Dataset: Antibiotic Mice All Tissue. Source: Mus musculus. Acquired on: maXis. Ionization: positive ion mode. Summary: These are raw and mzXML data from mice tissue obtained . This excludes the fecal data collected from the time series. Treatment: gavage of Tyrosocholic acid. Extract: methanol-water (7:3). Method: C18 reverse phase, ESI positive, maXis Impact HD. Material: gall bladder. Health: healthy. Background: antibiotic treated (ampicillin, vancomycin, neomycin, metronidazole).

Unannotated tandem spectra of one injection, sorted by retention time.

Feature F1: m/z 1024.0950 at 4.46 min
strong (>30%): 480.2778 498.2897 516.3009 517.3047 1015.5932
medium (5-30%): 462.2670 481.2803 499.2895 518.2901 1016.5921

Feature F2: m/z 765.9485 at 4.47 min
strong (>30%): 462.2654 463.2661 480.2789 498.2881 516.3017
medium (5-30%): 337.2481 464.2563 481.2757 499.2859 500.2996

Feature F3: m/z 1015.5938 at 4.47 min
strong (>30%): 462.2636 463.2715 480.2778 481.2845 498.2889 516.2968
medium (5-30%): 337.2530 482.2622 499.2870 517.3055

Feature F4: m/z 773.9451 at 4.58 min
strong (>30%): 462.2662 480.2772 498.2875 516.2990
medium (5-30%): 337.2528 463.2705 464.2673 481.2802 499.2922 517.3040

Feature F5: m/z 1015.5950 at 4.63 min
strong (>30%): 462.2657 463.2690 480.2781 481.2864 498.2873
medium (5-30%): 464.2698 482.2717 499.2917 500.2924 516.2863

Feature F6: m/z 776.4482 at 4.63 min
strong (>30%): 462.2654 480.2761 498.2856
medium (5-30%): 337.2511 463.2689 464.2666 481.2780 499.2902 516.2975 517.3009

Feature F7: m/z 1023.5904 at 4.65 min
strong (>30%): 480.2729 498.2855 516.2982 517.3060 1013.5703 1015.5798
medium (5-30%): 462.2599 463.2700 499.2925 1014.5875

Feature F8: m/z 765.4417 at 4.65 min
strong (>30%): 462.2655 463.2721 480.2760 498.2871 516.2969
medium (5-30%): 337.2542 464.2645 481.2803 482.2804 499.2904

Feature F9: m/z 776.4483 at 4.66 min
strong (>30%): 462.2665 463.2697 480.2762 498.2886 516.2994
medium (5-30%): 337.2515 464.2674 481.2795 499.2896 517.3006

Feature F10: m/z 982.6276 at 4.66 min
strong (>30%): 462.2668 480.2757 481.2837 498.2916
medium (5-30%): 463.2772 464.2697 482.2798 499.2893 516.2924 517.3032

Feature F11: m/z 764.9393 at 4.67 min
strong (>30%): 462.2656 463.2698 480.2771 498.2888 516.3009
medium (5-30%): 337.2516 481.2791 482.2830 499.2826 517.3102

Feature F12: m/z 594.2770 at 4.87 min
strong (>30%): 594.2748
medium (5-30%): 554.2546 555.2420 560.2639 576.2664 577.2694 578.2832
weak (<5%): 199.0746 228.0531 413.2762

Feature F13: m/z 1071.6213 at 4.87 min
strong (>30%): 520.3058 521.3135 522.3228
medium (5-30%): 480.2780 498.2915 502.3034 556.3296 557.3464 558.3447 578.3106

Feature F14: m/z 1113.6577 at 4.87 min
strong (>30%): 520.3066
medium (5-30%): 502.2954 520.2429 521.3091 522.3152 538.3181 556.3327 557.3329 558.3343 578.3103

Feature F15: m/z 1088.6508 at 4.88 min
strong (>30%): 520.3064 521.3062 522.3171 556.3293
medium (5-30%): 476.2760 494.2954 502.2968 530.3037 557.3322 578.3045

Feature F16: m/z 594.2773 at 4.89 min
strong (>30%): 594.2758
medium (5-30%): 126.0183 554.2402 558.2712 576.2609 577.2768
weak (<5%): 123.1214 555.2318 556.2300 562.2633

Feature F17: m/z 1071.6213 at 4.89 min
strong (>30%): 520.3104 521.3126
medium (5-30%): 462.2613 480.2878 502.3039 522.3261 523.3115 538.3386 556.3257 557.3387

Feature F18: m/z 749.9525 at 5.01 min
strong (>30%): 464.2824 465.2865 482.2927
medium (5-30%): 466.2830 483.2966 500.3041
weak (<5%): 339.2673 484.2992 501.3106

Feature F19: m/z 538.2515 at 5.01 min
strong (>30%): 538.2482
medium (5-30%): 149.1305 233.1871 382.2003 502.2281 520.2366
weak (<5%): 516.1923 520.1751 521.2141 521.2541

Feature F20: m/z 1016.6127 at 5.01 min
strong (>30%): 464.2826 482.2928
medium (5-30%): 462.2663 465.2858 466.2870 480.2762 483.2918 498.2876 500.3000 522.2830

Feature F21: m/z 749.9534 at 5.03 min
strong (>30%): 464.2818 482.2922
medium (5-30%): 465.2855 466.2848 483.2954
weak (<5%): 484.2940 500.3022

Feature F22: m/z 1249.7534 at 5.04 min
strong (>30%): 999.6030 1000.6105 1001.6099
medium (5-30%): 464.2839 482.2984 484.3027 500.3081 501.3158 997.6094 999.4048

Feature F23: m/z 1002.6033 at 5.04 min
strong (>30%): 464.2811 465.2852 482.2919
medium (5-30%): 466.2832 483.2959 500.3026
weak (<5%): 484.2931 501.3062 999.5970

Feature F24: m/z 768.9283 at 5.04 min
strong (>30%): 464.2819 465.2868
medium (5-30%): 466.2817 467.2914 482.2939 483.2958 522.2726
weak (<5%): 465.2479 500.2952 524.2897

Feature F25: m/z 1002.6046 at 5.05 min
strong (>30%): 464.2821 465.2858 482.2930
medium (5-30%): 466.2841 483.2965 500.3024
weak (<5%): 484.2943 501.3057 999.5988 1000.6074

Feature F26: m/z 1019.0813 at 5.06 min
strong (>30%): 464.2843 482.2932 483.2945 500.3021 501.3044 522.2920 999.5875
medium (5-30%): 498.2788 516.2942 517.3298

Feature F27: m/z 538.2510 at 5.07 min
strong (>30%): 520.2363 538.2502
medium (5-30%): 502.2318 518.1971 521.2374 522.2445 536.2369
weak (<5%): 81.0676 486.2633 503.2364

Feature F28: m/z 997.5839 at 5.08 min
strong (>30%): 464.2818 482.2917
medium (5-30%): 465.2853 466.2811 483.2951 500.3027
weak (<5%): 501.3064

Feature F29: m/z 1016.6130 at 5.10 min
strong (>30%): 464.2814 482.2924 498.2896 500.3033 517.3313 522.2793 999.6046 1000.6102
medium (5-30%): 516.3016 517.2993

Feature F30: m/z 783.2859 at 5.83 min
strong (>30%): 184.0735
medium (5-30%): 185.0753 300.1364 309.1215 310.1179
weak (<5%): 146.9838 177.0978 299.1266 497.1761 607.2427
